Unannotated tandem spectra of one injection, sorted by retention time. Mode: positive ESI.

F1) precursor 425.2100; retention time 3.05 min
mass:425.207, rel:1000
mass:183.102, rel:114
mass:181.085, rel:141
mass:165.091, rel:113
mass:135.081, rel:122
mass:125.096, rel:188
mass:123.080, rel:126
mass:109.101, rel:113
mass:109.065, rel:130
mass:107.086, rel:150
mass:99.044, rel:204
mass:95.086, rel:159
mass:93.070, rel:125
mass:81.070, rel:121

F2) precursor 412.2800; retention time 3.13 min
mass:209.118, rel:464
mass:207.138, rel:499
mass:149.096, rel:597
mass:127.112, rel:608
mass:125.096, rel:1000
mass:123.080, rel:660
mass:121.101, rel:669
mass:109.101, rel:543
mass:109.065, rel:658
mass:107.086, rel:756
mass:99.044, rel:909
mass:95.086, rel:665
mass:93.070, rel:563
mass:81.070, rel:610

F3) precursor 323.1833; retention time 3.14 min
mass:323.183, rel:1000
mass:305.174, rel:221
mass:153.091, rel:293
mass:149.096, rel:192
mass:135.081, rel:178
mass:125.096, rel:244
mass:123.081, rel:215
mass:109.065, rel:191
mass:107.086, rel:226
mass:99.080, rel:192
mass:99.044, rel:184
mass:95.086, rel:210
mass:93.070, rel:200
mass:81.070, rel:223

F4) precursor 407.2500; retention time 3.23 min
mass:173.118, rel:559
mass:155.107, rel:514
mass:125.096, rel:696
mass:123.080, rel:511
mass:114.066, rel:615
mass:109.101, rel:1000
mass:109.065, rel:516
mass:107.086, rel:624
mass:99.080, rel:564
mass:99.044, rel:560
mass:95.086, rel:917
mass:93.070, rel:471
mass:81.070, rel:703
mass:67.055, rel:513

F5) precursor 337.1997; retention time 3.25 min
mass:337.199, rel:1000
mass:319.227, rel:85
mass:319.190, rel:79
mass:197.154, rel:145
mass:137.060, rel:122
mass:125.096, rel:155
mass:123.081, rel:97
mass:113.060, rel:89
mass:109.065, rel:143
mass:107.086, rel:134
mass:99.044, rel:91
mass:95.086, rel:104
mass:93.070, rel:91
mass:81.070, rel:96

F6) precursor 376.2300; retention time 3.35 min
mass:341.197, rel:989
mass:183.102, rel:575
mass:173.118, rel:655
mass:155.107, rel:522
mass:149.060, rel:776
mass:125.096, rel:1000
mass:123.080, rel:764
mass:107.085, rel:556
mass:99.080, rel:621
mass:95.086, rel:706
mass:93.070, rel:480
mass:85.065, rel:499
mass:81.070, rel:654
mass:71.086, rel:465

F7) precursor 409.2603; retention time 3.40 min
mass:409.258, rel:1000
mass:195.123, rel:121
mass:125.096, rel:76
mass:123.080, rel:62
mass:111.117, rel:79
mass:109.101, rel:77
mass:107.086, rel:72
mass:99.044, rel:79
mass:97.101, rel:72
mass:95.085, rel:88
mass:89.060, rel:115
mass:83.086, rel:73
mass:81.070, rel:71
mass:69.070, rel:93

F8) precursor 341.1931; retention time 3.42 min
mass:341.193, rel:974
mass:307.190, rel:763
mass:289.180, rel:778
mass:207.138, rel:759
mass:153.091, rel:896
mass:149.096, rel:634
mass:125.096, rel:1000
mass:121.101, rel:610
mass:107.086, rel:805
mass:99.080, rel:811
mass:99.044, rel:626
mass:95.086, rel:854
mass:93.070, rel:626
mass:71.086, rel:707

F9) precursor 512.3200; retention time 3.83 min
mass:133.101, rel:577
mass:125.096, rel:1000
mass:123.081, rel:604
mass:121.101, rel:549
mass:109.101, rel:818
mass:109.065, rel:522
mass:107.086, rel:906
mass:99.044, rel:944
mass:97.101, rel:582
mass:95.086, rel:896
mass:93.070, rel:694
mass:89.060, rel:895
mass:83.086, rel:551
mass:81.070, rel:774

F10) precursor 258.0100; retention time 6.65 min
mass:190.020, rel:279
mass:148.009, rel:55
mass:147.014, rel:142
mass:105.004, rel:136
mass:104.008, rel:735
mass:90.977, rel:76
mass:87.977, rel:1000
mass:80.948, rel:67

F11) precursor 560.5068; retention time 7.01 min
mass:560.507, rel:1000
mass:373.368, rel:27
mass:229.988, rel:25
mass:216.242, rel:26
mass:126.995, rel:26
mass:59.050, rel:36
mass:57.034, rel:23

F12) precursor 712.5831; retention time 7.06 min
mass:645.600, rel:476
mass:644.595, rel:1000
mass:497.198, rel:64
mass:482.222, rel:54
mass:450.084, rel:55
mass:436.955, rel:55
mass:145.122, rel:89
mass:90.977, rel:93
mass:73.065, rel:473

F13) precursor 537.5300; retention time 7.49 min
mass:299.305, rel:228
mass:299.062, rel:47
mass:283.282, rel:187
mass:282.306, rel:44
mass:282.278, rel:1000
mass:281.295, rel:339
mass:64.978, rel:45

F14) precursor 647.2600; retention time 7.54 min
mass:264.269, rel:68
mass:262.254, rel:145
mass:232.908, rel:521
mass:164.921, rel:1000
mass:142.939, rel:200
mass:90.977, rel:55
mass:59.050, rel:251

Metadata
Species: Homo sapiens
MS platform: Q Exactive
Run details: method: C18 reverse phase, positive ESI, Q Exactive; extract: ethanol-water (9:1); material: oral cavity swab; time: day 4
